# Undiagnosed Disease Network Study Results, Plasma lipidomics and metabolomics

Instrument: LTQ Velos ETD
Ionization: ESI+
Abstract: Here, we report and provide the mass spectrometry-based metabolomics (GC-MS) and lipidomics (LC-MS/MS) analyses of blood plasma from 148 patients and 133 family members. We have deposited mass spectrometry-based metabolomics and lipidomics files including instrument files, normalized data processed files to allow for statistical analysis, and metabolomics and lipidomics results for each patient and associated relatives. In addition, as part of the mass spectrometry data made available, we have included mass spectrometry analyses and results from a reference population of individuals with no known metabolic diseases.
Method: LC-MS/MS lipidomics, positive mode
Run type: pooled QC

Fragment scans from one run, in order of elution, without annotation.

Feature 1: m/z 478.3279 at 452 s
Peak  质荷比  相对强度
1  419.7854  1000

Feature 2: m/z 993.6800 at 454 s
Peak  质荷比  相对强度
1  478.3815  119
2  479.3670  164
3  480.3715  78
4  496.4407  740
5  497.3845  1000
6  498.3261  476
7  510.4095  56
8  511.3978  72
9  512.4504  36
10  599.5200  252
11  600.5066  463
12  601.4675  288
13  934.7031  18
14  975.8348  14

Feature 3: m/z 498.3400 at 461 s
Peak  质荷比  相对强度
1  104.1066  460
2  105.1098  161
3  106.1106  13
4  124.9994  11
5  184.0730  1000
6  185.0766  399
7  186.0773  269
8  315.2784  17
9  479.3283  27
10  480.3338  105
11  498.3444  260

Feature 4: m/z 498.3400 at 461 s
Peak  质荷比  相对强度
1  104.1381  100
2  105.1223  41
3  184.1069  327
4  185.1085  117
5  186.1068  55
6  478.4569  43
7  479.4445  1000
8  480.3954  880
9  481.0763  27

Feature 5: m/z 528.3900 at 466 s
Peak  质荷比  相对强度
1  104.1066  439
2  184.0730  1000
3  258.1094  24
4  345.3258  19
5  510.3815  125
6  528.3920  509

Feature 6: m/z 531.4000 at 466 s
Peak  质荷比  相对强度
1  104.1066  487
2  105.1098  148
3  106.1104  18
4  184.0729  1000
5  185.0766  363
6  186.0773  228
7  258.1097  14
8  259.1142  14
9  348.3385  13
10  512.3909  49
11  513.3937  170
12  531.4041  713

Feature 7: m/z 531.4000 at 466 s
Peak  质荷比  相对强度
1  184.1038  338
2  185.0850  125
3  186.0678  52
4  511.4942  44
5  512.4609  1000
6  513.4304  979
7  514.3033  13

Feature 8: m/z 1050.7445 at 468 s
Peak  质荷比  相对强度
1  104.1067  562
2  105.1100  17
3  124.9997  25
4  184.0731  1000
5  185.0768  33
6  258.1097  34
7  504.3445  90
8  505.3474  18
9  511.3883  89
10  512.3927  17
11  522.3553  464
12  523.3581  95
13  529.3984  474
14  530.4019  93

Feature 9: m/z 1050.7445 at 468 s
Peak  质荷比  相对强度
1  504.4089  147
2  511.4490  156
3  522.4421  1000
4  523.4172  31
5  528.6835  62
6  529.4599  988
7  530.1307  25
8  536.4393  74
9  543.4620  76
10  625.5179  419
11  631.8896  36
12  632.5977  400
13  991.8870  23
14  1032.8717  16

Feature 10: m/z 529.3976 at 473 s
Peak  质荷比  相对强度
1  184.0764  279
2  185.0844  47
3  511.4742  354
4  512.4635  1000
5  513.3763  13

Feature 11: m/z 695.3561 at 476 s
Peak  质荷比  相对强度
1  311.6921  31
2  537.1505  30
3  565.4337  36
4  621.4174  36
5  635.3671  65
6  637.3905  91
7  651.6212  34
8  655.4890  44
9  656.9233  47
10  658.5936  54
11  677.5989  97
12  678.6274  51
13  686.7405  1000
14  687.4481  49

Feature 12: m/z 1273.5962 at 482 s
Peak  质荷比  相对强度
1  115.9884  18
2  234.7586  20
3  285.8150  18
4  337.0222  65
5  393.0850  106
6  438.1220  18
7  450.6732  17
8  469.1002  63
9  494.7764  21
10  525.1791  318
11  581.2413  1000
12  637.3035  212
13  1051.6134  23
14  1108.0861  18

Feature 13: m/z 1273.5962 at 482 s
Peak  质荷比  相对强度
1  469.1369  20
2  525.2112  109
3  581.2727  368
4  637.3447  1000
5  638.2160  11

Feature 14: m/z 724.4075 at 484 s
Peak  质荷比  相对强度
1  469.1954  162
2  537.4446  193
3  594.5530  240
4  596.6942  165
5  638.5493  205
6  664.5363  225
7  666.6408  254
8  680.6901  206
9  688.5541  177
10  689.5118  256
11  705.7597  157
12  706.5786  1000
13  707.5760  667
14  716.2065  285

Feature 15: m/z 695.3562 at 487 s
Peak  质荷比  相对强度
1  365.1300  322
2  449.2624  285
3  491.4122  314
4  521.3718  365
5  523.2802  305
6  564.3871  330
7  565.4084  282
8  607.5731  547
9  637.6426  325
10  656.9655  349
11  660.8122  359
12  677.5298  950
13  678.6152  259
14  686.8466  1000

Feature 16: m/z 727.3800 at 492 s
Peak  质荷比  相对强度
1  123.0413  28
2  137.0565  12
3  181.0836  15
4  184.0740  20
5  195.0998  11
6  237.1085  16
7  251.1250  14
8  369.1818  127
9  557.2060  58
10  613.2679  403
11  614.2720  93
12  669.3296  1000
13  670.3342  257
14  727.3823  284

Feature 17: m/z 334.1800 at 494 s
Peak  质荷比  相对强度
1  101.0692  276
2  109.0954  180
3  113.1341  191
4  115.1411  246
5  123.1208  188
6  157.1462  178
7  167.0865  156
8  169.1201  272
9  171.1138  239
10  215.2411  138
11  274.1824  226
12  299.2385  124
13  316.2775  890
14  317.1767  1000

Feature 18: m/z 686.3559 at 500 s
Peak  质荷比  相对强度
1  343.1167  41
2  429.1507  40
3  431.0925  76
4  468.2460  43
5  612.3652  36
6  625.7987  49
7  626.5779  99
8  627.4725  59
9  628.3692  69
10  651.3344  139
11  667.6398  46
12  668.6196  244
13  669.4426  1000
14  678.2062  39

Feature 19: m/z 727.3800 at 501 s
Peak  质荷比  相对强度
1  118.1540  30
2  121.0605  36
3  123.0414  94
4  181.0838  49
5  195.0989  31
6  197.0770  42
7  253.1045  44
8  369.1821  54
9  373.0452  31
10  603.4731  36
11  613.2679  336
12  669.3294  1000
13  671.5411  34
14  727.3843  468

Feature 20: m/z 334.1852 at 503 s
Peak  质荷比  相对强度
1  97.0540  302
2  99.1151  156
3  101.1190  286
4  109.1419  198
5  113.0490  161
6  115.0932  280
7  123.0989  141
8  149.1023  182
9  157.1249  290
10  169.0934  263
11  171.0712  327
12  299.2567  244
13  316.1533  697
14  317.1256  1000

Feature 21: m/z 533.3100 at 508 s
Peak  质荷比  相对强度
1  253.2026  54
2  403.2403  165
3  419.3897  62
4  433.3173  68
5  445.4220  113
6  457.2709  55
7  473.2451  476
8  474.3182  134
9  475.2743  104
10  489.3416  69
11  497.4584  210
12  515.3231  1000
13  516.2584  280
14  524.8383  330

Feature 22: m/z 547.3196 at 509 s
Peak  质荷比  相对强度
1  415.3550  97
2  417.2462  171
3  433.4163  276
4  447.2811  54
5  459.3681  87
6  485.4745  59
7  487.2522  267
8  488.2446  58
9  489.3307  108
10  511.4694  156
11  512.3644  52
12  528.6676  170
13  529.4709  1000
14  530.3239  295

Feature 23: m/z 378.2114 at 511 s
Peak  质荷比  相对强度
1  97.0845  93
2  99.0548  138
3  115.1145  137
4  123.1199  71
5  141.0825  85
6  157.0547  112
7  195.1633  43
8  248.1804  93
9  318.2242  67
10  319.2303  1000
11  320.2652  46
12  343.2195  82
13  360.2628  250
14  361.1788  254

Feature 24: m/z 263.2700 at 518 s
Peak  质荷比  相对强度
1  95.0765  32
2  109.1135  36
3  121.0782  36
4  123.1083  57
5  132.1195  1000
6  135.0604  36
7  137.1762  37
8  149.1963  50
9  151.1346  39
10  165.1017  66
11  175.1122  31
12  203.2230  34
13  217.2255  39
14  245.2169  760

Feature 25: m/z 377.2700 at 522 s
Peak  质荷比  相对强度
1  123.0907  10
2  157.1508  11
3  177.1450  9
4  195.1946  23
5  289.2898  23
6  317.0825  15
7  319.2320  20
8  331.3420  12
9  335.2007  9
10  341.2451  23
11  342.1925  11
12  359.2431  130
13  360.2239  27
14  377.2673  1000

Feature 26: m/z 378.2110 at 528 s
Peak  质荷比  相对强度
1  97.0458  252
2  99.0566  657
3  101.1279  256
4  113.0919  563
5  115.1132  449
6  123.1517  364
7  141.0512  225
8  157.1240  450
9  248.1948  555
10  318.1490  313
11  319.3420  240
12  343.1765  211
13  360.2726  901
14  361.2664  1000

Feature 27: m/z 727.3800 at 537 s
Peak  质荷比  相对强度
1  253.1342  336
2  353.1884  298
3  409.1418  378
4  467.0924  350
5  481.4193  362
6  497.2230  511
7  537.3840  294
8  597.3704  853
9  639.3826  333
10  667.5958  899
11  669.5222  775
12  692.5099  322
13  709.0300  596
14  709.7129  1000

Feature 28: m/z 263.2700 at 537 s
Peak  质荷比  相对强度
1  95.0852  33
2  104.9920  132
3  109.1008  45
4  121.1011  30
5  123.0803  40
6  123.1167  35
7  132.1381  1000
8  137.0958  42
9  203.1066  38
10  217.1582  35
11  245.1164  41
12  245.1532  70
13  245.1896  35
14  245.2257  80

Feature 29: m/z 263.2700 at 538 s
Peak  质荷比  相对强度
1  109.1180  13
2  123.1063  28
3  132.1125  1000
4  149.1892  15
5  151.1812  17
6  189.0954  15
7  203.1944  24
8  205.2546  27
9  217.1693  40
10  221.2406  19
11  227.1976  24
12  235.2154  20
13  245.2203  335
14  246.2961  15

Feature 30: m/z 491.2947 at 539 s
Peak  质荷比  相对强度
1  113.1054  104
2  123.1525  128
3  137.1404  94
4  157.1144  109
5  362.2147  315
6  432.2482  221
7  434.3705  101
8  456.3990  101
9  457.3200  197
10  473.4541  477
11  474.3958  1000
12  475.3241  594
13  483.2310  105
14  483.8536  214

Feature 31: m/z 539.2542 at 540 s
Peak  质荷比  相对强度
1  159.0549  418
2  174.9920  137
3  231.0720  326
4  253.0940  165
5  294.9778  72
6  409.3135  125
7  451.3571  60
8  479.2360  122
9  481.3062  82
10  483.2119  1000
11  520.6632  73
12  521.4763  333
13  522.3572  96
14  530.2136  95

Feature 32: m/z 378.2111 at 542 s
Peak  质荷比  相对强度
1  95.1248  200
2  97.0847  437
3  99.0439  566
4  111.1130  219
5  137.1811  134
6  141.1455  182
7  155.0775  181
8  157.1041  360
9  248.1292  237
10  311.3062  130
11  318.2400  205
12  343.3256  143
13  360.3339  1000
14  361.3208  801

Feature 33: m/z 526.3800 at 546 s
Peak  质荷比  相对强度
1  104.1067  398
2  105.1099  117
3  184.0731  1000
4  185.0768  355
5  186.0774  184
6  258.1098  14
7  259.1133  11
8  342.3083  15
9  343.3109  14
10  448.2888  11
11  507.3637  90
12  508.3660  140
13  526.3762  413

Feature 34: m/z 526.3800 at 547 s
Peak  质荷比  相对强度
1  184.1736  304
2  185.1121  93
3  186.1399  18
4  507.4705  1000
5  508.2551  335

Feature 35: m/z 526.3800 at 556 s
Peak  质荷比  相对强度
1  104.1066  439
2  105.1099  139
3  106.1103  16
4  124.9992  13
5  184.0730  1000
6  185.0767  386
7  186.0774  275
8  258.1098  13
9  260.1154  12
10  343.3117  19
11  508.3660  136
12  526.3764  289

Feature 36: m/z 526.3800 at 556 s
Peak  质荷比  相对强度
1  184.1012  201
2  185.0881  83
3  186.0879  41
4  506.4995  42
5  507.4717  365
6  508.4609  1000
7  509.4506  15

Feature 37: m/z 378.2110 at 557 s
Peak  质荷比  相对强度
1  97.0819  506
2  99.0795  704
3  101.0866  197
4  111.1513  375
5  113.0364  326
6  115.1053  424
7  123.0380  259
8  141.1082  322
9  157.0952  406
10  248.1253  474
11  318.0743  206
12  359.4189  189
13  360.2575  1000
14  361.2676  843

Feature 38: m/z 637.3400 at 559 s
Peak  质荷比  相对强度
1  165.0309  136
2  229.0986  23
3  239.0828  22
4  241.0621  71
5  297.1246  115
6  353.1871  974
7  393.0861  16
8  469.1543  17
9  525.1525  16
10  525.2184  245
11  581.2801  1000
12  637.3407  967

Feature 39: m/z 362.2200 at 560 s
Peak  质荷比  相对强度
1  97.0690  151
2  99.0719  218
3  111.1208  74
4  113.1064  149
5  115.0887  97
6  123.1497  88
7  157.0446  135
8  215.2236  50
9  232.2564  75
10  302.2500  72
11  327.1807  130
12  343.3170  90
13  344.3971  370
14  345.1881  1000

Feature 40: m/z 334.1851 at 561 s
Peak  质荷比  相对强度
1  101.1063  306
2  109.1205  215
3  111.1360  166
4  113.1437  221
5  115.1375  155
6  157.1396  206
7  169.0975  246
8  171.1106  224
9  204.2024  163
10  215.2435  193
11  274.2172  160
12  306.2412  125
13  316.2190  552
14  317.1901  1000

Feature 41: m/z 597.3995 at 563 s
Peak  质荷比  相对强度
1  203.1952  20
2  219.1407  1000
3  325.1485  11
4  353.0830  21
5  465.3080  10
6  467.2664  27
7  509.3046  17
8  523.2214  16
9  524.2217  53
10  537.3307  33
11  539.4191  22
12  578.6696  28
13  579.5864  136
14  580.3850  181

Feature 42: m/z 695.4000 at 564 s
Peak  质荷比  相对强度
1  97.0646  52
2  123.0412  83
3  181.0827  36
4  184.0729  48
5  195.0993  45
6  209.0774  60
7  221.1137  37
8  223.0924  35
9  237.1105  48
10  293.1361  58
11  353.1862  52
12  581.2794  155
13  637.3399  1000
14  695.3961  507

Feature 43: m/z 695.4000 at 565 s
Peak  质荷比  相对强度
1  393.2143  28
2  449.2826  28
3  451.2537  40
4  465.3381  28
5  507.3508  27
6  565.3870  75
7  607.3986  42
8  634.4055  29
9  635.3519  102
10  637.3452  1000
11  651.3311  31
12  676.5934  30
13  677.4344  148
14  678.5575  36

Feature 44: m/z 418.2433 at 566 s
Peak  质荷比  相对强度
1  123.1651  86
2  275.1674  101
3  289.2506  73
4  319.2682  67
5  331.3929  96
6  359.1533  205
7  361.2151  134
8  363.1866  155
9  373.2181  78
10  375.2235  78
11  383.2551  167
12  400.3792  90
13  401.3179  1000
14  402.2143  259

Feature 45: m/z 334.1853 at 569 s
Peak  质荷比  相对强度
1  109.1247  235
2  113.0674  278
3  115.0948  230
4  131.1616  180
5  149.1694  149
6  167.0487  177
7  169.2001  294
8  171.1457  307
9  215.0650  230
10  274.2478  191
11  298.2987  139
12  299.2512  221
13  316.3639  771
14  317.2745  1000

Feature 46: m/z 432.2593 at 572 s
Peak  质荷比  相对强度
1  303.1166  42
2  321.0735  67
3  333.2975  50
4  345.2789  59
5  373.1884  119
6  375.3086  88
7  387.2537  54
8  389.3636  60
9  397.2667  139
10  398.2715  46
11  405.3501  42
12  414.4211  77
13  415.3561  1000
14  416.2539  437

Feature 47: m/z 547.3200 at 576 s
Peak  质荷比  相对强度
1  417.2773  165
2  459.3021  169
3  485.3037  57
4  487.3229  356
5  488.2719  149
6  489.2656  134
7  501.3555  67
8  503.2926  132
9  511.5140  82
10  512.4306  105
11  515.1332  57
12  528.6804  280
13  529.4313  1000
14  530.3787  309

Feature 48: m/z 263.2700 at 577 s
Peak  质荷比  相对强度
1  109.1372  15
2  123.0878  21
3  132.1506  1000
4  146.1773  29
5  149.1209  16
6  167.1588  18
7  203.2261  28
8  205.1570  26
9  217.2226  40
10  221.1323  24
11  227.2136  17
12  235.2289  19
13  245.2083  395
14  246.1792  17

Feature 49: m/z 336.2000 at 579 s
Peak  质荷比  相对强度
1  111.1111  90
2  115.0596  120
3  123.1319  93
4  222.1923  143
5  248.1669  154
6  276.2326  181
7  278.2300  130
8  290.2745  74
9  292.1673  95
10  294.3170  78
11  300.2923  121
12  301.1915  89
13  318.1973  1000
14  319.1767  605

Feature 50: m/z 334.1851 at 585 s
Peak  质荷比  相对强度
1  99.0841  180
2  101.0607  284
3  109.0966  247
4  113.0370  278
5  115.1428  194
6  123.1065  130
7  157.0769  214
8  167.1656  211
9  169.1179  252
10  171.1469  201
11  274.3215  174
12  299.2524  302
13  316.1838  610
14  317.1331  1000

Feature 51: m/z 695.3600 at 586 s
Peak  质荷比  相对强度
1  393.2481  209
2  413.3183  200
3  451.1554  320
4  479.2834  226
5  523.3701  221
6  565.3973  495
7  607.4561  405
8  621.4443  278
9  635.2806  708
10  637.3799  460
11  659.5447  384
12  677.5381  1000
13  678.5638  232
14  686.8361  211

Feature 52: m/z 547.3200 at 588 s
Peak  质荷比  相对强度
1  309.2800  86
2  417.1783  356
3  459.3439  127
4  473.3373  75
5  485.4786  105
6  487.2868  461
7  488.3192  109
8  489.3165  148
9  503.3981  105
10  511.4520  123
11  512.3403  115
12  528.6472  259
13  529.4727  1000
14  530.3648  400

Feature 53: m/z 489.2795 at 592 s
Peak  质荷比  相对强度
1  321.1969  78
2  357.2571  80
3  359.2841  101
4  401.2416  124
5  415.3049  88
6  429.3474  186
7  431.3268  245
8  443.2799  90
9  445.3091  194
10  453.3308  120
11  470.4491  165
12  471.3371  1000
13  472.2103  514
14  480.8879  364

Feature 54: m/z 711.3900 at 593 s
Peak  质荷比  相对强度
1  123.0411  18
2  133.0832  10
3  181.0252  20
4  195.0980  15
5  223.0951  14
6  237.1093  12
7  369.1816  1000
8  447.1682  296
9  597.2743  32
10  621.3114  56
11  653.3344  108
12  711.3918  40

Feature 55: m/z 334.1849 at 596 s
Peak  质荷比  相对强度
1  97.0393  148
2  101.1034  281
3  113.0733  219
4  114.9862  182
5  149.0871  145
6  157.1469  164
7  166.9818  108
8  169.1880  221
9  171.2129  262
10  215.2168  134
11  274.2470  136
12  299.2376  170
13  316.2979  782
14  317.2349  1000

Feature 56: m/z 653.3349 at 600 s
Peak  质荷比  相对强度
1  369.1613  1000
2  373.1239  43
3  391.2513  29
4  447.1671  323
5  512.4200  40
6  523.3583  44
7  565.3276  38
8  593.2999  72
9  595.3520  57
10  596.5161  41
11  597.2994  301
12  621.3426  40
13  635.3271  135
14  636.4357  151

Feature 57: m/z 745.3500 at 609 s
Peak  质荷比  相对强度
1  123.0412  172
2  133.0857  120
3  137.0570  47
4  181.0833  91
5  184.0729  1000
6  185.0754  60
7  195.0983  120
8  197.0757  51
9  255.1178  58
10  269.1359  46
11  295.1494  59
12  325.1593  47
13  631.2345  113
14  687.2973  144

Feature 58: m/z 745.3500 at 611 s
Peak  质荷比  相对强度
1  184.1106  120
2  253.1713  94
3  311.2025  83
4  383.2789  102
5  499.1507  83
6  555.2377  87
7  557.3781  114
8  615.3895  381
9  657.5515  104
10  685.3333  279
11  686.7284  97
12  687.4120  604
13  727.5014  1000
14  728.6460  456

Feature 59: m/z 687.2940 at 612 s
Peak  质荷比  相对强度
1  387.2298  29
2  557.3404  30
3  575.2436  40
4  599.4441  13
5  627.4580  16
6  629.5193  15
7  631.3234  1000
8  669.5656  64
9  670.5975  35
10  679.1075  10

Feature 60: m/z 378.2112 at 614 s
Peak  质荷比  相对强度
1  97.0454  277
2  99.0478  585
3  101.0449  152
4  113.0542  357
5  115.1378  526
6  123.1423  222
7  137.1627  153
8  141.1347  382
9  157.0869  310
10  248.1485  372
11  318.2827  196
12  359.4138  220
13  360.3295  1000
14  361.2509  737
